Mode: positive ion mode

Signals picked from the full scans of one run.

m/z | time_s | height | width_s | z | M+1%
190.046 | 202 | 2.6e1 | 4 | - | -
287.978 | 202 | 1.6e1 | 4 | - | -
790.184 | 202 | 1.4e1 | 2 | - | -
599.153 | 203 | 3.1e1 | 3 | - | -
138.055 | 206 | 1.6e1 | 5 | - | -
130.966 | 207 | 4.7e1 | 19 | - | -
114.968 | 207 | 1.6e1 | 5 | - | -
111.018 | 208 | 2.7e1 | 10 | - | -
112.015 | 208 | 1.3e1 | 5 | - | -
158.000 | 209 | 1.6e1 | 8 | - | -
115.965 | 209 | 1.4e1 | 4 | - | -
156.964 | 209 | 1.3e1 | 6 | - | -
297.057 | 210 | 3.4e1 | 3 | - | -
114.964 | 212 | 1.2e1 | 4 | - | -
440.000 | 213 | 6.5e1 | 4 | - | -
441.013 | 213 | 4.7e1 | 2 | - | -
826.079 | 213 | 4.4e1 | 4 | - | -
765.139 | 213 | 3.5e1 | 3 | - | -
829.082 | 213 | 1.2e1 | 3 | - | -
195.063 | 214 | 5.0e1 | 3 | - | -
457.109 | 214 | 4.8e1 | 6 | - | -
117.089 | 214 | 3.0e1 | 3 | - | -
305.983 | 214 | 2.3e1 | 5 | - | -
387.089 | 214 | 2.1e1 | 4 | - | -
595.292 | 214 | 1.7e1 | 3 | - | -
163.096 | 214 | 2.7e1 | 3 | - | -
158.000 | 215 | 1.3e1 | 12 | - | -
293.100 | 216 | 1.1e1 | 5 | - | -
169.972 | 216 | 1.1e1 | 6 | - | -
603.124 | 217 | 7.0e1 | 3 | - | -
579.122 | 217 | 5.2e1 | 3 | - | -
1214.200 | 217 | 4.6e1 | 3 | - | -
681.065 | 217 | 3.8e1 | 2 | - | -
186.954 | 217 | 2.7e1 | 4 | - | -
680.053 | 217 | 2.6e1 | 3 | - | -
321.180 | 217 | 1.3e1 | 3 | - | -
693.071 | 218 | 2.3e1 | 4 | - | -
111.019 | 218 | 2.8e1 | 3 | - | -
114.972 | 219 | 1.1e1 | 6 | - | -
141.956 | 219 | 4.1e1 | 22 | - | -
